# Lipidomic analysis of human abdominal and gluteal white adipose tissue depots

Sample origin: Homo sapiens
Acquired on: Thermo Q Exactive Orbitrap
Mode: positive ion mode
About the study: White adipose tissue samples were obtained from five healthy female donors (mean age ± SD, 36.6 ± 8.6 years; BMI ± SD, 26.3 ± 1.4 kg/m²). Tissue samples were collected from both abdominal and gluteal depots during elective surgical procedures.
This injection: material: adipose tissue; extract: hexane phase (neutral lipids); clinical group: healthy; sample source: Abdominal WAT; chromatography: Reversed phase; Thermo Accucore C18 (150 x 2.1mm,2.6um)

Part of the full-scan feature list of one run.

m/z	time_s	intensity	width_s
889.8072	1506	1.2e5	176
353.2690	1506	1.1e5	30
629.5558	1506	1.1e5	22
607.5672	1509	7.9e5	14
970.9166	1509	6.1e5	17
982.8115	1509	3.3e5	11
680.4819	1509	3.2e5	522
975.8726	1509	2.4e5	11
579.5365	1509	1.4e5	22
424.2033	1509	1.2e5	22
377.3270	1509	1.1e5	453
909.7892	1512	6.9e5	291
1043.0125	1512	6.0e5	14
1159.0585	1512	5.8e5	36
1164.0135	1512	2.8e5	38
343.1319	1512	2.2e5	230
978.9315	1512	1.8e5	25
864.8398	1515	4.2e5	19
969.8258	1515	3.6e5	19
1064.9938	1515	2.9e5	14
869.7950	1515	2.6e5	16
328.3577	1515	1.0e5	49
852.7176	1517	1.2e5	307
384.2082	1520	2.7e5	171
604.5390	1520	1.4e5	41
920.8624	1523	9.0e5	16
989.0339	1523	4.3e5	16
1133.0434	1523	4.0e5	24
989.0128	1523	3.8e5	16
540.4481	1523	2.7e5	580
925.8168	1523	2.4e5	16
1137.9968	1523	2.1e5	22
950.8599	1523	1.7e5	19
859.7659	1523	1.3e5	46
296.2306	1523	1.1e5	30
388.2550	1523	1.1e5	40
712.6093	1523	1.0e5	49
1061.8693	1525	4.2e5	16
1028.9572	1525	4.0e5	16
932.9032	1525	2.2e5	24
844.7422	1525	1.7e5	248
689.6457	1525	1.4e5	16
431.9182	1525	1.1e5	120
651.3367	1525	1.0e5	68
972.9334	1528	1.1e6	16
977.8875	1528	5.0e5	16
891.8222	1528	3.3e5	68
793.7128	1528	1.4e5	229
592.5421	1528	1.0e5	27
856.7461	1531	4.6e5	350
417.3465	1531	1.3e5	128
709.8265	1531	1.2e5	106
871.8100	1533	1.4e6	13
436.3430	1533	4.7e5	243
740.6774	1533	1.3e5	222
452.2348	1533	1.0e5	68
773.2756	1533	9.8e4	40
927.8360	1536	7.4e5	41
924.8867	1539	5.9e5	43
1035.8624	1539	3.7e5	27
906.8873	1539	2.1e5	30
527.4358	1539	1.6e5	564
263.0819	1539	1.1e5	30
452.3955	1541	3.3e5	577
651.8678	1541	1.6e5	149
782.7224	1541	9.1e4	13
918.8873	1547	5.3e5	16
923.8421	1547	3.0e5	16
358.2013	1547	1.3e5	128
684.8043	1547	9.7e4	71
702.5382	1547	8.9e4	19
1007.8999	1549	1.5e6	16
947.9224	1549	1.0e6	24
951.8729	1549	8.0e5	24
1048.9341	1549	1.4e5	11
273.2623	1549	1.2e5	477
430.2437	1549	1.2e5	92
439.8728	1549	1.1e5	71
314.2779	1552	9.0e4	16
1187.0930	1557	1.2e5	16
828.8121	1557	1.1e5	68
956.8715	1560	1.8e5	41
835.7622	1560	9.6e4	192
920.9027	1563	1.5e6	19
957.8273	1563	2.8e5	25
997.8585	1563	2.1e5	11
404.3017	1563	9.8e4	22
925.8575	1566	9.5e5	19
556.4429	1566	3.1e5	582
644.4952	1566	1.3e5	428
1123.0762	1568	1.6e5	17
948.8921	1568	1.2e5	14
1161.0768	1568	1.0e5	17
337.2356	1568	9.4e4	44
1042.9759	1571	7.3e5	17
1037.8897	1571	4.8e5	17
1047.9312	1571	2.8e5	17
1149.0917	1571	1.3e5	25
694.8336	1571	9.4e4	44
274.8819	1571	8.1e4	22
604.7915	1571	8.0e4	22
897.7305	1574	2.1e5	472
760.8230	1574	1.8e5	168
895.7140	1574	1.2e5	66
363.1723	1574	8.3e4	19
336.3113	1577	1.2e5	461
655.3367	1577	1.0e5	388
479.2629	1577	9.7e4	49
950.9127	1580	6.3e5	41
955.8684	1580	2.4e5	38
899.8420	1582	2.7e5	19
736.6108	1582	8.7e4	36
255.1960	1582	7.8e4	19
1011.8737	1585	5.7e5	19
894.8878	1585	3.5e5	19
866.7790	1585	9.3e4	30
686.4400	1585	9.2e4	11
750.7950	1588	1.2e5	71
497.4254	1588	8.6e4	27
558.5108	1588	8.4e4	22
626.8459	1591	1.2e5	109
1030.9759	1593	5.2e5	16
1035.9314	1593	2.1e5	11
301.9008	1593	1.1e5	412
974.9504	1596	4.5e5	16
979.9051	1596	2.5e5	14
615.4878	1596	9.6e4	33
898.7361	1599	1.1e5	356
537.3962	1599	9.0e4	27
307.1908	1601	8.1e4	14
882.7621	1604	1.1e6	405
879.7436	1604	1.1e6	360
855.7424	1604	8.8e5	334
969.8842	1604	7.5e5	22
905.7614	1604	5.9e5	472
827.7114	1604	4.7e5	376
758.2230	1604	2.6e5	517
877.7292	1604	2.4e5	427
851.7146	1604	2.4e5	408
825.6965	1604	2.3e5	381
799.6806	1604	1.6e5	330
903.7487	1604	1.5e5	448
1177.1223	1604	1.3e5	14
867.7449	1604	8.9e4	38
686.4403	1604	8.4e4	11
1004.9599	1607	1.3e6	14
853.7274	1607	6.7e5	397
855.8321	1607	5.0e5	16
1009.9153	1607	4.9e5	14
773.2760	1607	9.7e4	196
424.2035	1607	9.4e4	44
948.9338	1610	7.1e5	16
624.2375	1610	4.2e5	527
953.8888	1610	3.9e5	16
1151.1069	1610	3.4e5	16
868.8516	1610	1.9e5	16
1173.0884	1610	1.8e5	16
1049.9471	1612	5.9e5	13
1071.0074	1612	3.2e5	14
1125.0921	1615	2.5e5	16
648.4638	1615	1.1e5	290
476.3303	1615	9.0e4	81
684.2043	1618	3.8e5	572
699.2572	1618	2.7e5	519
565.5683	1618	2.0e5	432
550.2190	1618	9.5e4	187
415.1066	1618	9.4e4	41
838.7492	1618	8.6e4	30
610.1856	1621	3.6e5	517
698.2563	1621	3.6e5	525
325.2929	1621	2.6e5	11
625.2384	1621	2.5e5	527
298.3474	1621	1.4e5	493
537.5370	1621	1.4e5	455
282.2798	1621	9.5e4	110
285.2986	1621	9.2e4	302
1023.9311	1623	1.4e6	14
251.1858	1623	9.9e5	635
663.4550	1623	7.9e5	577
854.7308	1623	4.0e5	389
978.9439	1623	3.1e5	33
647.4603	1623	2.4e5	445
922.9180	1623	2.0e5	14
425.3658	1623	1.3e5	439
263.0820	1623	1.2e5	278
601.5221	1623	1.1e5	76
896.7734	1623	9.1e4	41
336.2387	1623	7.4e4	30
548.5052	1626	8.3e5	447
447.3477	1626	3.4e5	501
433.3322	1626	1.9e5	495
826.7001	1626	1.3e5	282
859.7670	1626	9.7e4	116
281.2117	1626	8.1e4	38
369.1257	1629	9.2e5	506
419.3164	1629	7.9e5	493
284.2953	1629	4.4e5	561
251.0007	1629	3.1e5	495
1059.0072	1629	2.7e5	16
654.3332	1629	2.5e5	519
